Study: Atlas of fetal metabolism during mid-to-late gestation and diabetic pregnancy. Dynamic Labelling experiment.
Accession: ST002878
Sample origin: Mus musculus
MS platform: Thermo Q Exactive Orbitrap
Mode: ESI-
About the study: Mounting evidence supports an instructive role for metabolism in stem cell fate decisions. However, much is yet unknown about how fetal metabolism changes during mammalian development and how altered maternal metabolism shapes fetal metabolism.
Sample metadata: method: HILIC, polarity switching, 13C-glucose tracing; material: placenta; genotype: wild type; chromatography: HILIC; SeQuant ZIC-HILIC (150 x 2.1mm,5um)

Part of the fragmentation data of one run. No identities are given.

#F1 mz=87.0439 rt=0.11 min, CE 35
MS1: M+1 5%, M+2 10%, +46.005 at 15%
high (>33%): 87.0437
low (<8%): 57.1837	58.7150	59.3296

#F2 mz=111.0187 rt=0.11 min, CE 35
high (>33%): 111.0185
mid (8-33%): 67.0174

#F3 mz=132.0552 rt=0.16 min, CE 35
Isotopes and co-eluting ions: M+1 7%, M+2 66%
high (>33%): 115.9194
low (<8%): 57.6284	84.0850	90.2432	91.1835	104.6324	106.0397

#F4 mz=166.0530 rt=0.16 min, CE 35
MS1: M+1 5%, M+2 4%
high (>33%): 79.9559	166.0531
low (<8%): 80.9638

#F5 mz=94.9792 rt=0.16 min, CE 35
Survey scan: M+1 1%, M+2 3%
high (>33%): 76.9687	94.9793

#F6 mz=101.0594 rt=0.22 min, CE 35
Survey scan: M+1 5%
high (>33%): 101.0594
low (<8%): 56.9943	60.9915	74.9409

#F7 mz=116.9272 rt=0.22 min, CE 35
high (>33%): 116.9271
mid (8-33%): 73.0281	99.9245
low (<8%): 60.9917	99.0073

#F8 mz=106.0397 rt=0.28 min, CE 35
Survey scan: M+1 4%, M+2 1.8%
high (>33%): 106.0397
mid (8-33%): 64.0178	65.0132
low (<8%): 59.9196	79.0291

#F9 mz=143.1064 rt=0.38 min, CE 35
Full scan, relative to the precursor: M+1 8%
high (>33%): 143.1064
mid (8-33%): 99.0439	100.9246
low (<8%): 79.0817	115.0388	125.0593

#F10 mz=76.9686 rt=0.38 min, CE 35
high (>33%): 76.9686
low (<8%): 75.9609

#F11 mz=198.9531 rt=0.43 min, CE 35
high (>33%): 198.9533
mid (8-33%): 111.0804	128.9958	155.0692	180.9422
low (<8%): 60.8974

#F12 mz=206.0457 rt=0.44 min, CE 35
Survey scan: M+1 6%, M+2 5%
high (>33%): 166.0531
mid (8-33%): 79.9560

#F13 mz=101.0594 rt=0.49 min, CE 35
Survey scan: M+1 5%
high (>33%): 51.4737	55.6360	62.5372

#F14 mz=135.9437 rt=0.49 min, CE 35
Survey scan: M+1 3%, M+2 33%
high (>33%): 109.9407	135.9436
low (<8%): 70.0605	107.9622

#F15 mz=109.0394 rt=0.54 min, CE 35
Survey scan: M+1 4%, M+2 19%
high (>33%): 56.5644	74.6115	79.9174	80.0409

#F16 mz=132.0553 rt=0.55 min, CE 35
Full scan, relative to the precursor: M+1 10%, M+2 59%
high (>33%): 115.9194
mid (8-33%): 106.0398
low (<8%): 81.9989	98.0264	111.9498

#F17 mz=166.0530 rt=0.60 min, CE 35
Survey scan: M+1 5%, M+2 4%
high (>33%): 79.9559	166.0531
low (<8%): 80.9637

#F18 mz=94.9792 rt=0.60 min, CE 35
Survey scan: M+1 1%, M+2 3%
high (>33%): 76.9687	94.9792

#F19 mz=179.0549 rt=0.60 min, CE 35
high (>33%): 58.8999	59.0489	90.9222	108.9326	108.9667	161.0440	179.0551

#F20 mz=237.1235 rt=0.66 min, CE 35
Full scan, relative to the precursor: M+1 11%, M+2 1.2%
high (>33%): 237.1238
mid (8-33%): 193.1335
low (<8%): 76.0088	99.8681	117.9268	206.0844

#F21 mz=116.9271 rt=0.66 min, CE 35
high (>33%): 116.9271
mid (8-33%): 73.0281	99.9244
low (<8%): 56.0267	60.9915	99.0077

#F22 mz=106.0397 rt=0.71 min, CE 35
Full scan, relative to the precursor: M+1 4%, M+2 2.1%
high (>33%): 106.0397
mid (8-33%): 64.0179	65.0131

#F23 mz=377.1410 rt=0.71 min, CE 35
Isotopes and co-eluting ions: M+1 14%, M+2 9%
high (>33%): 166.0532
low (<8%): 79.9559

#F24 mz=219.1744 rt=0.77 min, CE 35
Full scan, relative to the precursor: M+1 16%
high (>33%): 219.1743
low (<8%): 66.0665

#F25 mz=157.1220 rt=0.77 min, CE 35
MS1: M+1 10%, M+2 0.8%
high (>33%): 157.1221
mid (8-33%): 113.0594
low (<8%): 65.0130	113.0711	130.0403

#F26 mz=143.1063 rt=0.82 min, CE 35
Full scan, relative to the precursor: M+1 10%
high (>33%): 143.1063
mid (8-33%): 99.0438
low (<8%): 78.9984	83.0486	100.9244

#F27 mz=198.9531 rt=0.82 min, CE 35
high (>33%): 198.9533
mid (8-33%): 111.0801	128.9952	180.9425
low (<8%): 69.0690	122.9942

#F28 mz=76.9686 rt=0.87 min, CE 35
high (>33%): 76.9686
low (<8%): 59.9658

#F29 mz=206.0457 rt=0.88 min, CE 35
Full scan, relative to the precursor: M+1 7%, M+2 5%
high (>33%): 166.0531
low (<8%): 79.9559

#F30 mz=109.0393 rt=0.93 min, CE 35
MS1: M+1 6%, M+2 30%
high (>33%): 62.0080	70.0366	83.0707	86.9720
